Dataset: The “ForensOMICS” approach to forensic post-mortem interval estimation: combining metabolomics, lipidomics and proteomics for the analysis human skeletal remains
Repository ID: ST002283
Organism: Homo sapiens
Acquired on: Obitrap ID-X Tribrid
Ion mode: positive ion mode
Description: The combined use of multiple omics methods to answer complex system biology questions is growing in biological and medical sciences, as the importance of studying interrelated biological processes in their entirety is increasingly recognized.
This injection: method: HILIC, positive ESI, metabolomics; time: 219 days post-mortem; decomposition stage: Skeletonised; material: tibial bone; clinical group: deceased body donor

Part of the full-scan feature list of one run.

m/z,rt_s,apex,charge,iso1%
165.102,311,3.4e4,-,-
492.377,312,4.5e4,-,-
701.559,312,3.4e4,-,-
705.513,312,3.1e4,-,-
240.152,312,3.1e4,-,-
828.515,313,3.4e4,-,-
553.486,313,3.1e4,-,-
616.959,314,8.1e4,-,-
104.110,314,5.2e4,-,-
350.326,314,4.8e4,-,-
171.112,314,4.7e4,-,-
510.436,314,3.5e4,-,-
862.671,314,3.4e4,-,-
173.460,315,1.9e5,-,-
598.084,315,7.9e4,-,-
583.744,315,4.3e4,3,78
669.754,315,3.6e4,-,-
295.226,315,3.2e4,-,-
303.883,315,3.2e4,-,-
594.946,317,1.3e5,-,-
114.066,317,1.2e5,-,-
184.108,317,8.3e4,-,-
139.086,317,7.1e4,-,-
892.539,317,6.0e4,-,-
525.042,317,5.0e4,-,-
859.102,317,4.4e4,-,-
651.789,317,4.3e4,-,-
430.265,317,4.2e4,-,-
749.539,317,4.1e4,-,-
754.523,317,3.7e4,-,-
968.165,317,3.4e4,-,-
568.734,319,1.0e5,3,67
642.110,319,5.0e4,-,-
401.764,319,4.8e4,-,-
771.552,319,4.8e4,-,-
598.419,319,4.7e4,-,-
950.725,319,4.1e4,-,-
909.620,319,3.4e4,-,-
858.099,320,1.6e5,-,-
638.971,320,1.2e5,-,-
536.402,320,8.9e4,-,-
773.616,320,8.7e4,-,-
713.008,320,8.0e4,-,-
945.650,320,7.2e4,-,-
863.535,320,6.6e4,-,-
902.626,320,6.6e4,-,-
822.572,320,5.9e4,-,-
779.048,320,4.6e4,-,-
885.549,320,4.4e4,2,70
673.495,320,3.8e4,-,-
680.805,320,3.7e4,-,-
936.566,320,3.5e4,-,-
627.769,320,3.4e4,-,-
702.501,320,3.4e4,-,-
209.128,320,3.3e4,-,-
893.544,320,3.2e4,-,-
655.414,320,3.1e4,-,-
182.128,321,6.0e4,-,-
173.461,321,1.9e5,-,-
627.435,321,7.0e4,-,-
757.034,321,4.6e4,-,-
564.071,321,4.5e4,-,-
484.380,321,4.1e4,-,-
543.339,321,4.0e4,-,-
600.467,321,3.6e4,-,-
235.107,321,3.5e4,-,-
364.342,321,3.3e4,-,-
510.435,322,4.7e4,-,-
656.786,322,4.6e4,-,-
279.159,322,4.1e4,-,-
727.526,323,3.1e4,-,-
260.150,324,3.3e4,-,-
528.906,324,3.2e4,-,-
194.117,325,2.0e5,-,-
602.943,325,5.1e4,-,-
788.478,325,3.9e4,-,-
936.567,325,3.5e4,-,-
527.434,325,3.3e4,-,-
474.291,325,3.2e4,-,-
116.107,325,3.1e4,-,-
735.021,326,6.2e4,-,-
627.100,326,5.3e4,-,-
906.698,326,5.1e4,-,-
641.538,326,4.9e4,-,-
519.376,326,4.9e4,-,-
655.079,326,4.7e4,3,80
749.539,326,4.4e4,-,-
422.384,326,4.3e4,-,-
600.382,326,3.8e4,-,-
130.162,326,3.7e4,-,-
453.416,326,3.6e4,-,-
595.587,326,3.4e4,-,-
125.071,326,3.2e4,-,-
173.462,327,1.1e5,-,-
349.183,329,9.5e4,-,-
169.097,329,9.2e4,-,-
637.113,329,6.5e4,-,-
607.457,329,4.8e4,-,-
393.210,329,4.5e4,-,-
651.483,329,4.0e4,-,-
437.235,329,3.9e4,-,-
297.242,329,3.4e4,-,-
862.672,329,3.1e4,-,-
379.249,331,4.5e4,-,-
479.309,331,1.2e5,-,-
146.117,331,8.4e4,-,-
514.390,331,7.7e4,-,-
103.032,331,7.0e4,-,-
155.081,331,5.4e4,-,-
837.089,331,5.4e4,-,-
661.487,331,5.2e4,-,-
187.107,331,4.6e4,-,-
705.513,331,4.6e4,-,-
466.410,331,4.5e4,-,-
159.076,331,4.4e4,-,-
104.110,331,3.5e4,-,-
130.163,331,3.4e4,-,-
170.117,331,3.3e4,-,-
251.000,332,3.3e4,-,-
173.460,333,2.0e5,-,-
286.139,333,1.4e5,-,-
172.133,333,1.2e5,-,-
608.098,333,8.0e4,-,-
110.071,333,7.6e4,-,-
159.112,333,7.1e4,-,-
651.789,333,5.1e4,-,-
745.586,333,5.0e4,-,-
380.337,333,4.3e4,-,-
308.121,333,3.9e4,-,-
261.130,335,4.8e4,-,-
672.410,335,4.5e4,-,-
859.102,335,3.6e4,-,-
580.930,335,3.6e4,-,-
479.643,335,3.4e4,-,-
886.051,335,3.1e4,-,-
607.763,336,8.2e4,-,-
554.393,336,6.5e4,-,-
492.377,336,4.7e4,-,-
305.303,336,4.3e4,-,-
683.499,336,3.3e4,-,-
907.562,336,3.2e4,-,-
246.112,337,8.9e4,-,-
642.111,337,4.2e4,-,-
420.405,338,4.6e4,-,-
842.525,338,3.1e4,-,-
612.504,338,7.0e4,-,-
349.183,338,6.8e4,-,-
789.611,338,5.6e4,-,-
968.165,338,4.3e4,-,-
416.285,338,3.3e4,-,-
277.190,338,3.3e4,-,-
828.514,338,3.1e4,-,-
651.484,339,3.2e4,-,-
202.180,342,8.6e4,-,-
621.769,343,1.3e5,-,-
539.383,343,1.0e5,-,-
644.458,343,4.3e4,-,-
166.097,343,3.9e4,-,-
661.486,343,3.5e4,-,-
709.514,343,3.3e4,-,-
483.376,344,1.8e5,-,-
556.441,344,6.3e4,-,-
655.078,344,4.8e4,-,-
166.072,344,4.2e4,-,-
705.513,344,4.0e4,-,-
303.883,344,4.0e4,-,-
641.776,344,3.7e4,-,-
968.163,344,3.7e4,-,-
194.128,344,3.3e4,-,-
279.159,344,3.1e4,-,-
173.461,344,2.0e5,-,-
627.100,344,4.8e4,-,-
697.439,344,4.6e4,-,-
171.112,346,3.6e4,-,-
297.242,346,3.4e4,-,-
489.806,347,4.0e4,-,-
112.087,348,1.8e5,-,-
568.399,348,1.1e5,-,-
173.463,348,8.5e4,-,-
680.805,348,4.9e4,-,-
936.566,348,3.6e4,-,-
416.285,348,3.5e4,-,-
866.599,348,3.3e4,-,-
946.152,348,5.0e4,2,74
583.744,349,7.4e4,-,-
331.001,350,4.0e4,-,-
186.221,350,3.9e4,-,-
139.988,350,3.8e4,-,-
433.283,351,1.3e5,-,-
836.588,351,1.2e5,-,-
636.779,351,9.2e4,-,-
469.360,351,8.9e4,-,-
923.637,351,6.9e4,-,-
760.462,351,5.5e4,-,-
776.485,351,5.0e4,-,-
627.769,351,5.0e4,-,-
584.472,351,4.5e4,-,-
673.495,351,4.5e4,-,-
543.339,351,4.3e4,-,-
600.467,351,4.1e4,-,-
683.500,351,3.8e4,-,-
950.723,351,3.7e4,-,-
859.102,351,3.7e4,-,-
832.505,351,3.6e4,-,-
656.452,351,3.6e4,-,-
644.959,351,3.6e4,-,-
289.237,351,3.3e4,-,-
909.623,351,3.2e4,2,134
661.487,351,3.2e4,-,-
173.460,351,1.5e5,-,-
622.104,351,1.2e5,-,-
524.373,351,9.0e4,-,-
865.594,351,7.6e4,-,-
430.264,351,3.3e4,-,-
247.107,352,1.5e5,-,-
612.760,352,6.5e4,-,-
924.640,353,5.1e4,-,-
519.376,353,5.0e4,-,-
484.380,353,4.7e4,-,-
460.311,353,4.2e4,-,-
626.396,353,3.9e4,-,-
761.548,353,3.2e4,2,77
504.338,353,3.2e4,-,-
528.906,354,3.9e4,-,-
392.374,354,3.4e4,-,-
879.610,354,1.5e5,-,-
393.210,354,7.2e4,-,-
757.034,354,4.6e4,-,-
261.130,354,4.4e4,-,-
695.509,354,3.6e4,2,95
272.124,355,3.7e4,-,-
710.495,355,3.2e4,-,-
152.090,356,5.3e4,-,-
564.071,356,4.5e4,-,-
651.483,358,3.4e4,-,-
931.633,358,3.1e4,-,-
305.157,358,6.7e4,-,-
149.128,358,5.5e4,-,-
611.721,358,3.9e4,-,-
474.290,358,3.5e4,-,-
909.623,358,3.5e4,-,-
510.436,358,3.3e4,-,-
569.068,359,4.0e4,-,-
492.377,360,4.0e4,-,-
578.746,360,3.7e4,-,-
173.462,361,2.5e5,-,-
558.416,361,1.5e5,-,-
727.024,361,1.5e5,-,-
552.482,361,1.1e5,-,-
394.352,361,9.6e4,-,-
848.514,361,7.4e4,-,-
888.109,361,6.6e4,-,-
377.142,361,6.0e4,-,-
519.042,361,5.8e4,-,-
377.326,361,5.7e4,-,-
637.114,361,5.5e4,-,-
585.444,361,5.5e4,-,-
651.789,361,5.3e4,-,-
580.930,361,4.9e4,-,-
641.775,361,4.6e4,-,-
600.431,361,4.6e4,-,-
401.763,361,4.4e4,-,-
968.165,361,4.3e4,-,-
672.410,361,4.2e4,-,-
217.105,361,4.2e4,-,-
430.264,361,4.1e4,-,-
864.531,361,3.6e4,-,-
828.514,361,3.6e4,-,-
171.112,361,3.3e4,-,-
688.434,361,1.0e5,-,-
378.358,361,3.2e4,-,-
577.743,362,2.1e5,-,-
553.724,362,1.5e5,-,-
524.708,362,1.3e5,-,-
583.074,362,1.3e5,-,-
668.982,362,9.4e4,-,-
665.795,362,8.3e4,-,-
666.466,362,8.3e4,-,-
480.425,362,8.3e4,-,-
820.509,362,5.7e4,-,-
950.725,362,4.9e4,-,-
385.379,362,4.7e4,-,-
607.457,362,4.5e4,-,-
663.453,362,4.2e4,-,-
597.512,362,4.1e4,-,-
127.058,362,4.1e4,-,-
907.562,362,4.1e4,-,-
859.102,362,3.9e4,-,-
745.585,362,3.5e4,-,-
658.509,362,3.4e4,-,-
741.466,362,3.4e4,-,-
425.311,362,3.4e4,-,-
527.435,362,3.2e4,-,-
422.384,362,5.6e4,-,-
173.461,363,1.5e5,-,-
131.100,363,1.3e5,-,-
443.339,364,4.5e4,-,-
183.112,364,3.4e4,-,-
155.054,365,6.6e4,-,-
384.295,365,6.0e4,-,-
130.101,365,4.4e4,-,-
172.152,365,4.3e4,-,-
710.493,365,4.1e4,-,-
375.347,365,3.8e4,-,-
491.308,365,3.5e4,-,-
182.128,365,4.7e4,-,-
280.096,365,4.5e4,-,-
629.971,365,4.4e4,-,-
196.126,365,4.2e4,-,-
103.955,365,3.1e4,-,-
717.522,366,6.5e4,-,-
349.183,367,4.1e4,-,-
908.062,367,3.9e4,2,66
844.585,368,5.1e4,-,-
553.354,368,4.1e4,-,-
543.339,368,3.9e4,-,-
828.515,368,3.5e4,-,-
305.303,368,3.4e4,-,-
204.123,368,1.1e5,-,-
848.514,368,6.0e4,-,-
909.620,368,3.5e4,-,-
892.539,368,3.3e4,-,-
866.598,369,3.5e4,-,-
298.185,369,3.4e4,-,-
277.191,369,3.4e4,-,-
309.226,370,6.7e4,-,-
187.126,370,6.1e4,-,-
328.266,370,4.6e4,-,-
151.086,372,2.2e5,-,-
788.608,372,1.1e5,-,-
305.157,372,7.1e4,-,-
393.210,372,6.4e4,-,-
857.598,373,2.4e5,2,96
777.543,373,2.4e5,2,119
652.410,373,2.3e5,-,-
775.985,373,2.2e5,-,-
555.352,373,2.1e5,2,63
860.665,373,2.1e5,-,-
708.511,373,2.1e5,1,46
948.718,373,1.9e5,-,-
131.162,373,1.8e5,-,-
992.744,373,1.8e5,1,60
592.419,373,1.8e5,-,-
696.437,373,1.8e5,-,-
799.556,373,1.8e5,2,105
563.402,373,1.7e5,3,59
607.094,373,1.7e5,-,-
821.569,373,1.6e5,2,82
580.429,373,1.5e5,-,-
684.561,373,1.4e5,1,47
401.262,373,1.3e5,-,-
880.112,373,1.3e5,-,-
491.875,373,1.3e5,-,-
622.439,373,1.3e5,-,-
636.445,373,1.2e5,-,-
583.409,373,1.1e5,-,-
593.088,373,1.1e5,-,-
832.634,373,1.1e5,-,-
640.535,373,1.1e5,-,-
744.582,373,1.1e5,1,35
680.477,373,1.0e5,-,-
865.595,373,1.0e5,2,76
127.086,373,1.0e5,-,-
651.483,373,9.4e4,-,-
332.330,373,9.0e4,-,-
844.083,373,8.9e4,-,-
496.420,373,8.9e4,-,-
371.227,373,8.7e4,-,-
533.841,373,8.3e4,-,-
129.102,373,7.9e4,-,-
274.273,373,7.9e4,-,-
524.451,373,7.7e4,-,-
408.368,373,7.7e4,-,-
757.035,373,7.6e4,-,-
540.446,373,7.3e4,-,-
217.129,373,7.3e4,-,-
168.113,373,7.2e4,-,-
445.790,373,7.1e4,-,-
673.997,373,7.0e4,-,-
602.943,373,6.9e4,-,-
837.089,373,6.8e4,-,-
877.663,373,6.8e4,-,-
170.092,373,6.8e4,-,-
945.650,373,6.7e4,-,-
422.384,373,6.7e4,-,-
181.097,373,6.7e4,-,-
424.363,373,6.6e4,-,-
550.920,373,6.4e4,-,-
466.410,373,6.4e4,-,-
452.394,373,6.3e4,-,-
379.249,373,6.2e4,-,-
436.399,373,6.1e4,-,-
140.081,373,6.1e4,-,-
886.552,373,6.1e4,-,-
887.608,373,5.4e4,-,-
197.128,373,5.4e4,-,-
642.111,373,5.1e4,-,-
680.805,373,5.1e4,-,-
165.102,373,5.0e4,-,-
464.430,373,5.0e4,-,-
